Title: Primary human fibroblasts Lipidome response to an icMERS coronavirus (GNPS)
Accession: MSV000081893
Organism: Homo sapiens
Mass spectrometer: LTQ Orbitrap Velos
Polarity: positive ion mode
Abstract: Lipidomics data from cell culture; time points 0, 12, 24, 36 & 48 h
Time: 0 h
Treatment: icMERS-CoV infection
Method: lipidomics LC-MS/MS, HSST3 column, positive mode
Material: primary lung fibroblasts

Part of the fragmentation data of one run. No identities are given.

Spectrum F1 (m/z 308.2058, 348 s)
98.108; 1
101.075; 3
122.132; 2
164.165; 6
165.000; 1
170.133; 2
179.193; 2
180.171; 4
196.091; 2
206.141; 2
210.206; 2
220.202; 3
234.216; 5
244.276; 2
248.297; 5
249.272; 3
250.212; 5
251.244; 2
262.290; 4
264.168; 3
265.297; 2
272.298; 6
273.087; 2
280.181; 4
280.976; 3
290.192; 100
291.272; 30
293.294; 2

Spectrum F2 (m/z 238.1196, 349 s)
123.139; 1
156.092; 100
164.138; 2
177.106; 2
178.087; 8
179.192; 4
180.043; 25
181.130; 2
182.149; 3
191.180; 1
192.144; 4
195.214; 2
202.164; 2
205.168; 1
206.122; 2
210.209; 2
219.247; 12
220.188; 26
221.122; 6

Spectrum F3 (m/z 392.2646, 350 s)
113.035; 17
123.093; 7
149.035; 24
150.024; 9
156.981; 10
167.051; 13
171.068; 8
261.242; 7
262.165; 9
279.286; 13
280.173; 24
289.173; 16
290.142; 11
307.189; 7
308.240; 7
315.250; 6
329.114; 34
332.197; 8
334.268; 14
335.378; 6
341.207; 10
356.268; 8
357.226; 20
360.253; 18
373.268; 29
374.264; 100
375.186; 52
376.038; 6

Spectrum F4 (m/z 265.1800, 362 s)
119.063; 3
123.054; 4
137.044; 6
149.081; 21
151.109; 2
153.055; 4
165.091; 2
167.140; 3
169.157; 3
177.157; 2
181.178; 2
189.191; 2
191.165; 5
195.102; 11
201.147; 4
205.131; 10
207.083; 13
209.115; 3
219.160; 12
221.207; 3
223.245; 8
229.169; 8
233.159; 32
234.077; 4
237.125; 7
247.149; 100
248.046; 4
265.178; 21

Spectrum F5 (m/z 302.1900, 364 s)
83.058; 2
97.054; 9
98.983; 4
109.118; 4
113.069; 3
115.074; 3
127.074; 3
139.045; 3
140.146; 3
149.146; 3
156.958; 9
167.038; 13
185.154; 5
186.143; 2
204.067; 7
226.216; 2
227.174; 6
230.109; 2
239.238; 3
244.286; 3
246.213; 11
256.243; 2
266.027; 3
267.155; 26
270.199; 11
275.210; 11
284.155; 17
285.139; 100

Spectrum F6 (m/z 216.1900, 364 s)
170.216; 2
180.191; 1
189.193; 5
198.208; 100
199.161; 70
199.923; 3

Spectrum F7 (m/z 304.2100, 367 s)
97.000; 6
99.092; 7
113.100; 10
125.139; 13
127.107; 7
139.038; 6
148.053; 15
150.017; 6
154.950; 5
169.119; 9
185.088; 12
188.163; 7
203.110; 5
211.119; 44
211.862; 5
215.210; 6
219.259; 6
230.240; 7
232.266; 9
237.224; 13
246.066; 6
251.171; 21
258.233; 5
262.311; 5
269.245; 14
272.173; 31
286.191; 100
287.219; 77

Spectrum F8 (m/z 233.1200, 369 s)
111.044; 9
123.080; 2
135.080; 2
137.096; 1
149.059; 11
151.072; 4
159.080; 3
161.096; 2
163.073; 1
173.095; 2
173.132; 1
175.075; 1
175.111; 2
177.090; 1
187.071; 2
187.111; 100
187.153; 1
189.126; 3
191.069; 1
191.106; 3
191.143; 2
201.054; 1
205.085; 2
205.122; 10
215.106; 54
215.144; 2
219.064; 3
233.116; 69

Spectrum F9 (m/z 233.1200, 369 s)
111.067; 2
135.130; 2
149.041; 2
173.169; 2
175.071; 2
177.182; 1
187.119; 100
189.138; 3
191.127; 3
205.114; 6
215.081; 43

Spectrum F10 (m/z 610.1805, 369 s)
91.058; 2
147.065; 2
149.044; 48
163.072; 2
167.055; 16
199.132; 2
213.147; 2
221.083; 49
223.062; 2
225.042; 9
239.094; 33
263.161; 6
264.166; 1
266.998; 14
268.978; 4
281.050; 28
285.009; 100
299.061; 49
326.965; 3
339.039; 3
341.019; 2
344.975; 16
355.069; 100
359.027; 4
373.079; 2
400.984; 26
415.035; 9
418.994; 17

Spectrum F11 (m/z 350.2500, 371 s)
106.893; 19
123.081; 18
149.058; 15
190.133; 10
204.193; 11
233.149; 29
266.149; 100
287.277; 11
292.204; 20
308.195; 62
314.180; 10
318.183; 35
332.189; 49

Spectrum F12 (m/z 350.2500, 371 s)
123.081; 3
169.148; 3
192.208; 4
236.177; 7
248.262; 3
250.224; 4
262.257; 5
266.173; 15
277.240; 3
278.347; 5
287.313; 13
290.272; 10
291.214; 3
292.307; 16
293.283; 10
301.346; 3
304.367; 5
305.251; 3
308.340; 18
314.290; 6
315.300; 4
316.273; 3
318.157; 23
319.249; 8
332.283; 100
333.217; 33
335.371; 3
341.412; 4

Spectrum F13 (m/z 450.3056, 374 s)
97.064; 12
99.044; 10
102.127; 9
113.060; 8
123.080; 12
131.160; 5
137.095; 5
139.107; 5
161.127; 5
165.141; 5
181.881; 5
233.151; 8
281.236; 5
292.201; 99
307.213; 5
308.214; 11
374.265; 16
391.268; 18
392.274; 100
432.308; 7
434.906; 5
446.271; 5
448.691; 5

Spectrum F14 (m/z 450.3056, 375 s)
113.104; 2
181.106; 2
223.227; 2
292.311; 2
302.308; 3
335.299; 3
345.325; 3
356.436; 2
362.374; 3
373.375; 3
374.339; 5
376.274; 3
377.271; 3
387.402; 4
390.321; 6
391.428; 20
392.346; 100
393.273; 6
394.155; 7
399.380; 3
405.333; 3
406.207; 2
414.420; 3
415.237; 7
418.314; 10
432.293; 33
433.292; 25
441.530; 14

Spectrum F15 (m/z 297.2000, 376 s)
123.118; 1
153.152; 1
165.182; 2
167.114; 1
169.167; 1
195.207; 8
196.119; 100
213.238; 1
219.255; 4
223.171; 5
225.171; 1
227.116; 6
233.264; 1
235.229; 1
237.265; 5
239.207; 3
240.162; 2
251.261; 4
253.216; 26
255.067; 1
261.211; 5
265.189; 36
267.289; 1
269.257; 2
279.187; 42
279.829; 3

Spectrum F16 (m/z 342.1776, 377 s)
91.106; 4
113.025; 3
179.142; 3
213.089; 7
220.099; 4
236.255; 4
245.274; 3
247.134; 3
254.311; 3
258.122; 6
268.236; 3
270.224; 3
279.253; 4
282.259; 7
284.253; 5
296.234; 5
297.270; 9
298.269; 4
306.309; 5
307.213; 11
308.303; 3
310.189; 27
312.271; 3
323.237; 5
324.265; 63
325.171; 100
326.129; 3
327.279; 4

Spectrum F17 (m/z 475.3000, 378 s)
269.155; 15
271.199; 9
285.176; 19
313.340; 9
329.236; 9
359.211; 17
361.245; 11
375.350; 9
381.320; 14
383.393; 12
387.348; 34
399.475; 20
401.304; 19
403.260; 8
415.249; 30
416.339; 10
417.314; 53
429.397; 12
438.400; 8
439.367; 12
440.311; 23
442.799; 10
443.411; 30
456.744; 22
457.377; 100
458.310; 69
466.300; 8
467.150; 21

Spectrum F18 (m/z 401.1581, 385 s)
118.972; 3
122.972; 1
128.966; 2
197.040; 1
229.166; 2
253.266; 2
255.136; 1
265.071; 100
265.836; 2
269.119; 1
271.146; 2
285.196; 1
313.255; 2
317.246; 1
327.165; 2
329.335; 1
337.416; 1
341.156; 2
343.201; 2
345.216; 2
355.298; 1
356.218; 4
365.316; 2
369.191; 4
371.258; 1
382.437; 3
383.174; 87
384.213; 5

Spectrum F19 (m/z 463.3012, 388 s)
99.088; 5
123.012; 6
157.107; 28
181.149; 9
215.170; 11
271.210; 5
295.217; 6
305.187; 14
327.185; 5
353.387; 11
369.226; 72
372.296; 6
375.243; 5
376.463; 6
386.246; 7
387.302; 40
389.298; 6
391.309; 6
403.256; 19
404.324; 6
405.278; 52
418.404; 5
427.301; 9
428.437; 11
431.337; 27
444.506; 11
445.347; 85
446.213; 100

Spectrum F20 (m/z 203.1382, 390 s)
74.075; 72
85.015; 1
98.136; 1
107.146; 2
110.938; 1
112.141; 14
113.060; 14
133.112; 4
138.166; 1
140.087; 24
143.082; 25
143.850; 1
145.141; 5
147.171; 9
155.101; 100
157.154; 5
159.164; 6
161.207; 10
161.900; 1
170.141; 14
171.112; 2
175.053; 13
185.182; 25
186.094; 1

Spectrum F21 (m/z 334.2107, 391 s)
203.138; 1
226.120; 1
249.134; 4
250.120; 6
251.138; 3
259.118; 4
260.122; 4
264.156; 1
274.180; 1
277.128; 1
278.133; 1
292.201; 1
315.181; 12
316.183; 26
316.218; 3
334.216; 100

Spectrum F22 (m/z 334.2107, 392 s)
101.102; 7
115.111; 4
123.112; 5
141.159; 3
155.147; 3
157.091; 6
167.148; 4
171.120; 6
188.211; 3
204.157; 3
227.272; 3
237.274; 3
250.150; 43
251.178; 6
260.239; 5
261.198; 3
264.261; 4
271.167; 4
272.235; 3
274.164; 5
276.214; 8
278.207; 3
298.292; 8
299.108; 5
302.318; 12
306.261; 8
316.259; 100
317.193; 28

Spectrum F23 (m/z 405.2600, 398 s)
155.191; 5
213.153; 5
285.261; 4
287.204; 4
293.208; 5
303.287; 9
307.210; 8
321.248; 5
326.969; 5
328.264; 6
329.293; 12
331.221; 10
342.313; 7
345.154; 24
346.241; 5
347.238; 28
349.334; 7
359.112; 14
360.320; 45
361.247; 9
363.273; 7
369.188; 19
370.371; 7
373.181; 39
377.352; 4
386.412; 9
387.280; 100
388.224; 88

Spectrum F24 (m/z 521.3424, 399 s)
123.043; 13
137.044; 5
156.998; 10
181.094; 20
215.065; 55
239.208; 6
255.229; 6
271.246; 5
295.190; 11
309.239; 5
339.235; 48
409.331; 19
411.361; 13
427.233; 17
445.246; 100
447.398; 6
457.325; 5
461.245; 18
463.254; 79
476.527; 5
480.851; 5
485.457; 8
486.356; 5
489.313; 49
491.351; 6
503.351; 46
504.335; 19
512.502; 9

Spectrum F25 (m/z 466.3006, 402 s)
137.162; 5
250.289; 4
293.195; 5
336.218; 4
369.258; 5
372.204; 4
378.325; 10
379.383; 7
381.315; 18
388.263; 4
390.351; 6
392.407; 15
393.298; 12
406.385; 10
407.355; 13
408.264; 53
419.340; 36
420.345; 6
421.368; 8
422.398; 4
430.319; 7
431.317; 8
434.347; 13
435.464; 6
437.241; 4
447.490; 10
448.322; 100
449.240; 68

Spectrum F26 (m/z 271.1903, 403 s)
113.123; 6
137.065; 5
138.123; 3
156.182; 3
169.137; 3
171.125; 7
183.171; 10
189.081; 3
195.087; 13
197.099; 13
199.135; 3
201.182; 3
207.230; 5
211.170; 11
213.183; 6
215.068; 9
225.152; 21
226.147; 5
227.214; 6
229.137; 10
233.202; 3
235.116; 22
239.059; 12
241.132; 3
243.192; 5
253.127; 100
254.125; 55
254.839; 3

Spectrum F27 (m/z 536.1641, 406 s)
147.065; 3
149.044; 55
151.072; 3
167.055; 15
195.099; 1
221.083; 11
223.063; 11
225.042; 4
239.094; 7
277.176; 4
281.050; 61
283.028; 1
297.081; 2
299.061; 100
326.964; 5
341.017; 8
344.975; 21
353.229; 1
355.068; 3
359.027; 16
415.035; 48
503.105; 3

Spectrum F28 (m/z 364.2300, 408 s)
101.059; 11
138.091; 1
139.073; 1
140.143; 12
143.117; 1
151.073; 2
164.106; 1
178.122; 1
224.187; 2
277.190; 1
280.164; 10
287.147; 1
292.201; 5
346.248; 100
347.254; 2

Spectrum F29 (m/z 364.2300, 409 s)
88.116; 32
101.059; 9
123.138; 1
140.172; 2
149.158; 2
248.183; 3
262.249; 1
274.164; 1
277.238; 2
280.199; 8
287.093; 5
292.237; 6
304.233; 2
305.245; 1
306.319; 5
318.339; 3
319.281; 1
328.333; 2
329.240; 3
331.339; 1
332.308; 4
335.070; 1
345.419; 3
346.297; 100
347.239; 25
348.130; 1

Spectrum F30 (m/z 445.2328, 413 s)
195.149; 3
239.203; 4
253.188; 6
255.195; 11
269.213; 4
271.081; 2
295.246; 5
297.265; 2
311.295; 3
313.263; 6
329.170; 9
341.058; 4
353.253; 3
357.259; 5
369.382; 3
371.234; 5
376.311; 2
385.211; 7
387.210; 4
399.377; 3
407.358; 3
413.281; 16
415.335; 6
426.325; 3
427.258; 21
428.316; 8
429.128; 100
430.116; 3

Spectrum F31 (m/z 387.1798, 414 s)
97.014; 3
103.010; 1
105.019; 100
108.986; 2
119.007; 7
126.955; 21
136.964; 4
144.970; 6
173.071; 1
203.066; 3
215.148; 2
223.037; 1
233.060; 8
239.174; 1
245.009; 7
255.066; 2
263.043; 26
265.089; 16
271.072; 2
281.046; 75
283.127; 1
313.178; 2
327.193; 2
351.102; 2
355.189; 3
368.283; 2
369.219; 12
370.251; 3

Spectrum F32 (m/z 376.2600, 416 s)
135.024; 2
173.084; 8
191.098; 18
209.069; 100
293.168; 4
302.185; 2
340.233; 1
341.202; 8
344.224; 1
358.254; 10
359.225; 8

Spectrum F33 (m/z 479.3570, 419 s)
123.139; 4
215.047; 4
273.248; 4
292.305; 13
331.245; 3
377.243; 5
388.252; 6
389.412; 4
391.268; 8
392.291; 100
401.360; 4
403.233; 17
405.262; 7
419.238; 13
420.285; 8
421.347; 46
433.341; 4
434.279; 8
435.205; 6
443.429; 6
444.363; 7
447.286; 20
451.500; 3
460.706; 10
461.421; 45
462.369; 88
463.227; 4
470.919; 4

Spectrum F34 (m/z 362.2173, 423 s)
99.039; 6
101.029; 4
111.089; 3
112.990; 5
121.139; 3
123.129; 7
157.018; 6
169.094; 8
181.168; 2
215.091; 2
232.109; 3
260.171; 3
261.159; 3
279.091; 6
292.249; 3
299.314; 2
302.170; 2
303.267; 2
317.253; 2
318.333; 3
326.247; 3
327.283; 5
330.146; 6
343.294; 3
344.247; 70
345.188; 60
346.167; 3
362.214; 100

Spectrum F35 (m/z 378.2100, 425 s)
127.072; 17
140.143; 58
153.088; 8
209.128; 11
210.132; 16
239.197; 71
249.144; 7
265.212; 28
266.208; 34
276.180; 6
292.201; 36
293.204; 34
294.137; 8
294.188; 66
295.189; 21
302.186; 22
303.188; 100
304.195; 21
359.249; 18
360.259; 25
378.216; 21

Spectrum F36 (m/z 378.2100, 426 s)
99.049; 7
101.079; 8
102.133; 30
115.062; 10
141.155; 5
209.256; 9
210.200; 12
211.193; 13
239.233; 23
248.270; 13
266.296; 11
276.261; 8
287.309; 5
292.332; 13
294.210; 14
301.237; 44
304.316; 30
305.285; 5
318.229; 9
319.313; 5
320.268; 5
332.205; 12
333.395; 5
342.283; 5
343.307; 10
346.279; 15
360.245; 100
361.239; 84

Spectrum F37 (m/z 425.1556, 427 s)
289.152; 1
295.223; 2
309.253; 1
337.280; 1
351.239; 2
365.264; 4
367.374; 2
389.433; 1
390.296; 5
393.336; 3
406.404; 2
407.386; 12
408.317; 100
409.125; 2

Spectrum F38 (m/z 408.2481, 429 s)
292.225; 100
292.889; 6
306.193; 1
308.259; 8
332.284; 28
360.277; 14
361.279; 6
373.278; 2
390.293; 7
391.299; 4

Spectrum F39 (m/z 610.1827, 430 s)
147.065; 1
149.044; 16
167.055; 5
221.084; 23
225.042; 2
239.094; 16
266.998; 3
281.050; 13
285.009; 27
299.061; 22
339.037; 1
344.975; 4
355.069; 100
359.028; 1
371.100; 1
373.079; 2
400.984; 10
415.035; 9
418.994; 7
489.054; 2

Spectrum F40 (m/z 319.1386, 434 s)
153.064; 6
179.020; 7
195.212; 7
197.149; 6
203.144; 10
205.143; 6
209.088; 5
217.176; 6
225.168; 4
227.014; 4
235.174; 5
241.237; 8
242.127; 4
245.262; 4
249.153; 5
255.185; 5
259.199; 16
261.293; 19
262.229; 4
263.256; 6
273.212; 24
283.280; 9
287.114; 16
289.243; 4
291.116; 6
300.355; 4
301.183; 100
302.107; 23

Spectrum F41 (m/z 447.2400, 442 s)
105.070; 10
106.894; 4
111.983; 2
115.089; 3
121.065; 3
123.080; 4
166.978; 3
171.149; 28
181.023; 94
181.080; 3
183.064; 3
241.141; 4
255.120; 3
283.771; 3
289.104; 100
360.225; 4
373.183; 3
387.235; 6
402.237; 80
434.157; 3

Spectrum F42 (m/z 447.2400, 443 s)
171.150; 11
180.946; 10
257.154; 5
289.104; 51
307.196; 4
313.158; 6
315.168; 5
325.237; 4
327.163; 9
343.193; 5
344.325; 5
345.280; 11
370.270; 5
371.176; 5
373.209; 6
387.284; 16
388.312; 27
389.356; 14
401.354; 6
402.315; 38
411.394; 12
412.231; 4
415.278; 17
428.173; 8
429.381; 48
430.234; 44
431.173; 100
438.081; 4

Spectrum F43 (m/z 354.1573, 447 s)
123.052; 8
214.258; 8
222.210; 6
235.002; 8
252.181; 6
253.168; 4
255.256; 4
265.291; 5
266.285; 5
270.127; 5
271.202; 6
277.171; 10
278.259; 12
279.242; 9
280.134; 19
281.190; 6
294.201; 19
295.298; 7
296.237; 15
308.289; 8
309.187; 6
318.211; 12
319.220; 8
322.265; 23
326.339; 5
335.352; 19
336.264; 100
337.230; 66

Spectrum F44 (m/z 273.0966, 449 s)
114.969; 4
123.156; 2
139.140; 3
149.091; 4
151.186; 4
157.167; 3
161.151; 2
171.096; 8
185.129; 2
187.159; 3
189.147; 3
197.174; 2
199.155; 2
200.205; 3
201.174; 11
203.111; 10
213.038; 100
214.068; 14
215.120; 18
217.132; 3
229.146; 4
231.178; 7
237.241; 3
241.239; 11
245.262; 14
254.305; 5
255.169; 58
256.156; 7

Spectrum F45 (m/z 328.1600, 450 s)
179.107; 13
211.193; 5
222.192; 5
230.202; 5
239.152; 4
245.130; 27
246.116; 10
252.132; 11
254.224; 9
255.216; 9
256.187; 40
265.217; 9
268.276; 12
269.227; 9
270.156; 23
272.292; 6
278.204; 5
281.253; 6
282.210; 19
283.285; 5
284.313; 10
292.140; 12
293.297; 23
296.257; 28
300.316; 6
310.223; 73
311.210; 100
312.192; 6

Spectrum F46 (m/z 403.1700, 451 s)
197.044; 7
202.097; 7
203.252; 6
226.281; 8
255.237; 9
267.190; 11
269.194; 7
270.336; 9
271.238; 9
283.157; 11
301.295; 6
313.292; 10
318.200; 13
327.301; 6
328.289; 7
329.266; 15
331.268; 15
343.214; 17
344.336; 10
345.232; 11
347.297; 9
357.334; 9
367.281; 8
368.328; 6
371.308; 25
384.295; 29
385.271; 100
386.188; 82

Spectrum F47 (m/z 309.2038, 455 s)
109.081; 4
123.087; 5
137.165; 4
149.140; 3
163.173; 3
181.136; 6
193.191; 3
195.191; 9
207.186; 3
209.172; 6
221.259; 3
227.255; 3
233.235; 5
235.266; 5
239.246; 6
245.181; 4
249.217; 9
251.231; 16
253.192; 6
263.267; 6
265.225; 3
267.232; 6
273.191; 10
277.201; 23
279.140; 3
281.333; 3
291.204; 100
292.300; 7

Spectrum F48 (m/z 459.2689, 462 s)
123.034; 14
138.004; 9
139.183; 9
179.112; 13
195.130; 9
197.119; 10
238.217; 9
255.221; 15
277.227; 55
309.253; 26
316.302; 11
321.353; 35
329.165; 9
371.218; 16
385.273; 19
387.409; 10
397.300; 10
399.248; 22
403.300; 41
412.343; 17
413.352; 14
423.725; 13
425.411; 12
427.312; 40
429.364; 11
440.540; 11
441.312; 100
442.264; 40

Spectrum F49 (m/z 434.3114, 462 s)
123.080; 2
269.215; 2
292.202; 21
293.095; 2
304.197; 2
320.983; 1
321.967; 3
323.958; 2
325.080; 2
332.375; 2
333.254; 2
350.321; 3
358.396; 1
371.290; 3
374.382; 5
376.290; 100
377.233; 4
384.312; 1
387.397; 2
388.346; 12
389.230; 44
391.190; 2
392.306; 40
399.318; 2
402.266; 9
415.441; 2
416.331; 19
417.303; 17

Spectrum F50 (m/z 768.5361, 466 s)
337.113; 14
395.296; 16
397.745; 19
465.376; 21
502.339; 19
527.204; 15
611.181; 20
617.956; 16
627.539; 54
648.599; 20
687.511; 26
697.583; 33
705.451; 16
708.479; 16
710.152; 24
711.276; 16
712.501; 19
716.067; 22
720.809; 30
724.423; 27
728.059; 19
733.688; 39
736.661; 41
737.358; 38
738.519; 17
750.514; 100
751.610; 97
758.271; 28

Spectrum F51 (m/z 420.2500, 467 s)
101.059; 5
111.044; 21
112.047; 6
123.116; 5
129.054; 29
130.057; 12
131.059; 7
143.117; 9
144.121; 4
147.064; 6
148.069; 3
149.068; 3
163.075; 3
183.101; 14
184.104; 11
185.105; 10
201.111; 71
202.115; 61
203.116; 55
220.132; 24
256.161; 5
257.164; 7
313.154; 8
330.163; 6
331.164; 23
376.257; 9
385.207; 4
403.221; 100
